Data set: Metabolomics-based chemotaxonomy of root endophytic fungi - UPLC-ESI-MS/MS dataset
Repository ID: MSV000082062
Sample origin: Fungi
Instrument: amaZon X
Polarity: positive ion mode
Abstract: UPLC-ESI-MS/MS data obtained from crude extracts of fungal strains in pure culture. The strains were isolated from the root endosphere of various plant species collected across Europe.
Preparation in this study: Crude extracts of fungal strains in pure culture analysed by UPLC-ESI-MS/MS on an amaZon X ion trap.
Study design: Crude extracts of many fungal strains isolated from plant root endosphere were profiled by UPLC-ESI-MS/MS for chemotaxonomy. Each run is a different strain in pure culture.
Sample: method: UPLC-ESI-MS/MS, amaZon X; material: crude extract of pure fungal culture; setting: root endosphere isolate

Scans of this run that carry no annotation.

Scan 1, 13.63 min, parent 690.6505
232.0813	16
336.1180	41
337.1049	11
350.1552	100
351.1187	20
368.1699	10
463.2144	30
464.2356	7
477.2001	9
563.2146	98
564.2391	27
577.2422	54
578.2857	14
682.4023	5

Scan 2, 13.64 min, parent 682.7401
200.1455	6
210.0893	100
211.0431	9
228.0738	37
455.2527	17
456.2250	6
555.2475	25
556.2441	10
654.3430	6
664.5880	38
665.5984	16
676.3190	5
677.3491	10
678.2844	5

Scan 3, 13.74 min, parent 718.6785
232.1010	10
246.0778	13
350.1405	35
364.1165	74
365.1461	19
368.1324	7
382.1470	9
477.2193	9
491.2029	18
492.1899	6
575.3777	7
591.2568	100
592.2375	24
593.2198	7

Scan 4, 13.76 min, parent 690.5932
218.0096	7
232.0852	14
336.1031	50
337.1067	15
350.1396	94
351.1333	24
368.1173	9
463.2212	28
464.2388	8
477.2619	13
563.2336	100
564.2241	23
577.2506	49
578.2161	13

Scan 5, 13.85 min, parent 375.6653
119.0684	22
139.0370	54
166.9678	44
181.0433	36
185.0340	17
207.0566	78
225.0897	18
235.0897	17
249.0901	100
250.1416	36
251.1302	36
263.0230	22
265.0487	16
293.1922	62

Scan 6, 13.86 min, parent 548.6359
205.9471	4
311.2587	28
312.1050	5
341.2677	9
370.6594	8
423.1667	4
447.2494	6
475.1315	5
489.2757	4
511.2101	4
515.1432	5
516.2976	100
517.2773	36
529.2909	7

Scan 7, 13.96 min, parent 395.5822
241.0742	10
251.1082	24
253.0852	14
269.1183	46
271.1127	13
293.1895	41
294.2146	13
297.1181	8
307.1710	16
311.1507	93
312.2041	22
325.1551	13
377.2650	100
378.2796	26

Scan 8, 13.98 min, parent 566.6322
206.9688	22
207.9717	29
209.0074	100
210.0667	11
285.0237	13
324.2903	11
325.3338	22
385.6587	12
386.1523	17
387.2029	22
547.2645	34
548.1331	20
550.2654	12
551.2852	17

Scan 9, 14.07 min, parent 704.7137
210.1715	4
232.0492	11
233.0534	4
250.0416	4
350.1418	100
351.1223	20
352.1227	3
368.1485	13
477.2003	32
478.2179	9
495.3030	3
577.2205	99
578.2368	25
579.2445	5

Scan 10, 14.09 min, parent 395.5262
241.1689	9
251.1206	25
253.1161	15
269.1396	27
270.1136	8
271.1525	13
293.1661	30
294.1791	9
307.1755	22
311.1704	100
312.1312	24
325.1693	21
377.2647	88
378.2173	29

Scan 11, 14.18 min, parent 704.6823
210.0687	4
232.0864	13
233.0967	4
250.0363	4
350.1500	100
351.1238	17
352.1664	3
368.1320	17
477.2346	29
478.2412	7
577.2634	95
578.2275	28
579.1827	4

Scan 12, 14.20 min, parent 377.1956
157.0330	41
159.0636	18
167.0025	19
171.0100	16
207.0999	37
249.1059	54
251.0589	100
252.0944	19
253.0968	21
263.0974	16
293.1533	51
297.1614	17
305.1972	20
319.2320	21

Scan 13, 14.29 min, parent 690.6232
217.9997	7
232.0945	15
336.1013	40
337.1478	8
350.1364	100
351.1418	16
354.0615	6
368.0346	5
463.1745	21
477.2243	13
563.2426	83
564.2328	18
577.2368	50
578.2225	15

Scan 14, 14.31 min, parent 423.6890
269.1985	16
279.1187	8
295.2303	8
297.1728	100
298.1676	23
309.2213	71
310.2035	16
311.1787	79
312.2140	17
325.1840	32
326.1552	7
339.2292	7
405.2904	82
406.2648	27

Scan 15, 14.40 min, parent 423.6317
269.1572	23
295.2413	9
297.1397	98
298.1339	21
309.2081	68
310.1942	17
311.1855	83
312.2147	18
325.2018	43
335.1575	9
382.1607	15
401.2193	9
405.2648	100
406.1967	40

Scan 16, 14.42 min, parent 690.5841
232.0828	16
336.0970	55
337.0731	8
350.1192	100
351.1373	16
354.1016	7
368.1361	8
463.2057	30
464.2140	7
477.2206	15
563.2223	88
564.1860	23
577.2382	52
578.2122	20

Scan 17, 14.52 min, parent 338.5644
123.0750	7
135.0756	10
137.0753	6
163.0662	9
177.1155	9
205.1458	8
240.0987	6
247.2077	7
254.1199	7
268.2600	6
303.2510	100
304.2893	24
321.2394	99
322.2496	21

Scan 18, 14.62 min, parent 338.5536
111.0970	7
135.0771	8
149.0725	9
163.0770	7
177.1129	6
184.1324	6
205.1457	6
226.1280	7
268.2036	7
282.2192	6
303.2391	88
304.2273	19
321.2401	100
322.2285	21

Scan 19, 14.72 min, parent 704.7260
210.0826	2
232.0844	17
233.0683	4
250.0585	4
350.1218	92
351.1029	19
368.1714	13
477.2004	29
478.1937	6
495.2596	4
577.2405	100
578.2117	21

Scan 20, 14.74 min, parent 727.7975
210.0845	15
211.0689	3
228.0450	6
455.2423	4
472.9212	3
555.2281	7
556.2354	4
654.3057	3
682.3021	100
683.3235	36
684.2905	4
709.3833	2

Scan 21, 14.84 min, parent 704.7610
210.0796	4
232.0738	13
250.0971	6
350.1118	100
351.1149	16
352.0759	2
368.1500	13
369.1865	2
477.1818	27
478.1663	4
495.2559	4
577.2098	100
578.2355	27
579.2001	3

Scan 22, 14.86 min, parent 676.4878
218.0965	10
232.0615	9
336.0588	100
337.1227	11
350.1205	45
354.1011	9
368.1046	8
449.1998	22
463.2190	39
549.2397	57
550.1691	23
563.2634	90
564.2657	24
631.2301	9

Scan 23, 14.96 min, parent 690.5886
232.0996	14
336.1005	43
337.1202	7
350.1310	100
351.1252	18
354.1954	6
368.1446	10
463.2223	28
464.2345	7
477.2330	11
563.2252	97
564.2500	27
577.2526	56
578.2433	13

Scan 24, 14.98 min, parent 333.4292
121.1053	60
137.0932	19
150.9584	14
163.1144	18
179.0769	62
180.1383	16
189.1134	18
203.1038	15
207.0754	63
208.1263	22
247.1637	100
248.1938	16
315.2205	89
316.2666	26

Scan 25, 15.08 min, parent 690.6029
218.0571	7
232.1215	15
250.0704	6
336.1040	55
337.0718	10
350.1226	100
351.1506	21
368.1674	15
463.1956	30
477.2024	18
563.2321	99
564.2255	27
577.2295	73
578.2533	13

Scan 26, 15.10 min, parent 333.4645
133.0823	25
135.1344	42
151.1640	38
179.1710	60
193.1405	42
207.0412	73
232.8998	24
240.2943	62
246.9949	100
247.1848	30
259.1851	37
289.1288	24
314.2060	76
315.1827	93

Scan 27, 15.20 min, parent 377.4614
142.0561	14
157.0783	68
158.1129	9
159.0694	89
171.0694	100
172.0702	17
183.0497	10
185.0856	15
197.0670	30
199.1049	9
211.0126	12
251.0849	20
253.1042	41
293.1369	14

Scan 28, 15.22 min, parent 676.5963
232.0433	10
336.1179	85
337.1381	18
350.1356	45
351.1739	11
354.0778	10
449.1894	15
463.1752	28
549.1937	66
550.2202	11
563.2102	100
564.2328	26
631.2675	12
657.3317	12

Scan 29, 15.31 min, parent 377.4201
157.0380	37
159.0805	36
171.0809	39
197.0741	18
209.0772	16
223.0904	17
249.1272	40
251.1259	76
252.1241	16
253.1103	37
283.1345	16
293.1399	100
294.1435	18
307.1584	22

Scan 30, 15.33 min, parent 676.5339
218.0475	12
336.1090	78
337.0576	15
350.1041	57
351.1505	8
354.1251	11
449.1987	16
463.2050	26
464.2588	8
549.2516	55
550.2108	12
563.2357	100
564.2288	23
631.2573	7

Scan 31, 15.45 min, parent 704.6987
232.0822	19
233.0493	4
250.0610	5
350.0938	96
351.1103	18
352.1047	3
368.1520	11
369.1517	4
477.1880	27
478.1846	8
495.2418	3
577.2314	100
578.2463	25
579.2646	4

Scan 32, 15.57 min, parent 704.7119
210.0502	2
232.0670	16
233.0910	5
250.0762	5
350.1185	96
351.1361	18
352.1355	2
368.1307	14
477.2367	23
478.1998	7
495.2014	2
577.2380	100
578.2328	26
579.2363	3

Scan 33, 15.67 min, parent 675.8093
218.0614	34
336.0882	100
337.1199	29
350.0989	54
419.1894	94
420.0953	28
449.1101	29
463.2086	21
541.2123	72
542.2866	53
549.2511	71
563.2839	62
564.3210	25
657.3688	32

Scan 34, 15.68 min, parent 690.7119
232.0668	19
336.0977	44
337.1050	7
350.1085	95
351.1214	23
354.1080	8
368.1875	18
463.1862	31
464.1489	7
477.2726	13
563.2268	100
564.2140	23
577.2407	60
578.2924	15

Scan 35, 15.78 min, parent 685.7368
210.1480	9
212.2097	11
431.1467	10
441.2095	7
515.0850	9
640.0931	27
640.2936	9
642.1032	11
648.9283	10
657.3352	8
668.2792	100
669.2133	26
670.3716	19
683.2405	10

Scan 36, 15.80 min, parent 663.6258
336.1585	4
495.2093	24
496.2143	15
497.2842	2
549.2050	2
551.2788	80
552.2298	31
553.2532	5
607.2855	100
608.2313	25
609.3065	3

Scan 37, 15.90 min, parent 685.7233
210.1019	31
228.0171	8
229.0803	8
555.3197	9
614.3911	8
640.2723	38
641.2394	14
666.4717	6
668.3166	100
669.2885	44
670.3065	7
681.3935	10
682.2820	12
683.4341	11

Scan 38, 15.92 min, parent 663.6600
336.1048	20
337.1152	4
449.2190	8
450.1427	2
495.1994	20
496.1757	9
549.2374	22
550.2429	5
551.2678	75
552.2695	27
607.2905	100
608.2430	27
609.2826	3
645.3551	4

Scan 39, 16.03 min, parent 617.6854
261.1711	6
335.3367	5
337.1974	10
339.2166	10
515.3861	7
519.3699	6
525.4277	23
526.4055	8
533.3799	8
543.3888	17
561.4675	6
599.4302	100
600.3678	40
601.3793	7

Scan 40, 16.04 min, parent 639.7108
186.0220	5
196.0714	5
215.0731	3
303.1698	24
304.0597	7
330.9593	3
337.2418	23
359.1826	100
360.1416	12
527.1711	4
593.3251	3
595.1659	3
635.4992	4
637.5493	8

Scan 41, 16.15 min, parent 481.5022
283.1636	3
325.1164	17
326.1562	4
341.1584	3
355.1580	100
356.1626	26
453.2289	7
454.3068	2

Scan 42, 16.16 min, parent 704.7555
210.0550	2
232.0570	18
250.1047	4
350.1324	100
351.1135	20
352.1285	3
368.1096	9
477.2226	25
478.1889	7
495.2904	4
577.2178	89
578.2094	26
579.2154	4
590.3397	3

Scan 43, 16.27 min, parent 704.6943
210.1082	3
232.0623	18
232.9545	2
250.0786	5
350.1279	100
351.1396	20
352.0488	3
368.1461	15
477.1620	20
478.2882	5
577.2090	100
578.2043	27
579.2325	6
660.3565	2

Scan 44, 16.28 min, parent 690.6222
218.0618	7
232.0752	20
336.0826	39
337.1248	6
350.1130	100
351.0989	17
368.0738	12
463.1887	24
477.2003	11
563.2098	95
564.2430	23
565.1818	6
577.2372	59
578.2177	10

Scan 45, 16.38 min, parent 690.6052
218.0632	7
232.0838	10
336.0973	41
337.1197	6
350.1459	100
351.1358	17
354.1399	6
368.1487	10
463.2091	26
477.2002	10
563.2301	92
564.2283	24
577.2388	53
578.2329	18

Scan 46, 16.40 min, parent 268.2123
138.9594	7
154.9926	75
159.0530	6
174.8042	12
200.9906	7
204.9268	5
206.9907	6
210.9470	100
223.0906	5
238.0535	4
248.8659	4
249.9788	5
251.1759	5
257.0535	5

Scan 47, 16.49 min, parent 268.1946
111.0649	6
123.0523	4
126.1068	5
140.0529	4
154.1253	5
154.9746	57
173.8485	6
209.0166	7
210.9773	100
223.1155	4
226.1286	5
249.1254	8
250.0530	5
251.0335	12

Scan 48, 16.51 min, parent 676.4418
218.1105	11
336.0870	100
337.1132	20
350.1272	53
351.1529	19
354.1663	12
449.2178	25
463.1967	38
464.1993	12
549.2100	55
550.1849	12
563.2088	100
564.1996	29
631.2328	12

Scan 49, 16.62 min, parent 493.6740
269.0851	12
270.0954	3
381.2103	100
382.2042	19
383.2324	3

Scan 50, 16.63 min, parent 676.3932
218.0491	8
336.1137	84
337.1344	17
350.1039	59
351.1420	7
354.0763	12
368.1226	8
449.2727	17
463.1962	38
549.2211	53
550.2311	10
563.2113	100
564.2303	33
631.2792	10

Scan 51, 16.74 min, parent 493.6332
269.0771	13
270.1522	4
349.0217	3
355.1436	3
365.0486	3
381.2154	100
382.1710	19
423.1916	3
432.1788	2
437.2008	2
447.1607	5
449.2525	3
475.2133	6
476.2604	5

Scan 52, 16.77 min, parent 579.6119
326.2424	59
338.2010	70
391.1924	52
438.9928	45
442.7267	58
463.2379	45
467.3023	78
507.2215	59
519.3538	51
521.2532	44
535.2572	64
547.2233	49
562.2657	100
563.2948	51

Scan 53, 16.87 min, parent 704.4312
232.0511	17
250.0671	5
350.1212	94
351.1444	20
368.1375	10
477.2209	27
478.2736	4
577.2394	100
578.2429	24
579.1857	2
590.2838	3

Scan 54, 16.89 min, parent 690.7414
232.0430	17
336.1042	49
337.0878	10
350.0911	100
351.1075	29
354.1803	7
368.1107	9
463.1888	27
464.2085	6
477.1748	17
563.2388	95
564.2184	24
577.2332	50
578.2343	15

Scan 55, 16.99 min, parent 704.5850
232.0891	15
233.0434	2
250.0451	3
350.1141	81
351.1309	17
352.1442	4
368.1503	11
477.2117	23
478.1888	6
495.1945	4
577.2356	100
578.2238	29
579.2916	3

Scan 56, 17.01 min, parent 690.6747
218.1184	8
232.0607	12
250.0955	6
336.1284	56
337.1526	10
350.1196	85
351.1208	16
368.1987	12
463.2326	28
477.2143	15
563.2136	100
564.2161	20
577.2126	59
578.2580	9

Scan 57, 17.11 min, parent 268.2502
107.0379	9
109.0922	7
111.0684	8
154.9487	87
155.9591	6
174.8362	17
176.9358	4
182.0753	5
208.7718	9
210.9858	100
211.8459	10
221.9020	6
250.9426	5
251.9936	5

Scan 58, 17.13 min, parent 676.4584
218.0096	11
232.0641	10
336.0875	68
337.1093	18
350.1398	45
351.0723	11
354.1444	9
368.1113	8
449.1752	14
463.1932	29
549.2123	50
550.1625	12
563.2241	100
564.2386	34

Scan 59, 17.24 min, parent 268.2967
100.1207	5
112.0134	6
154.9842	57
174.8424	28
176.8569	5
196.1469	7
206.9006	5
209.1295	11
210.9891	100
223.0501	9
224.0884	5
226.1302	8
248.1467	4
250.1789	5

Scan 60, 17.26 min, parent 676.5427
218.0359	14
336.1059	86
337.1097	18
350.1231	44
351.1140	12
354.0683	11
449.1757	18
463.1887	36
464.2567	13
549.2144	47
550.2616	12
563.2401	100
564.2657	27
657.3119	9
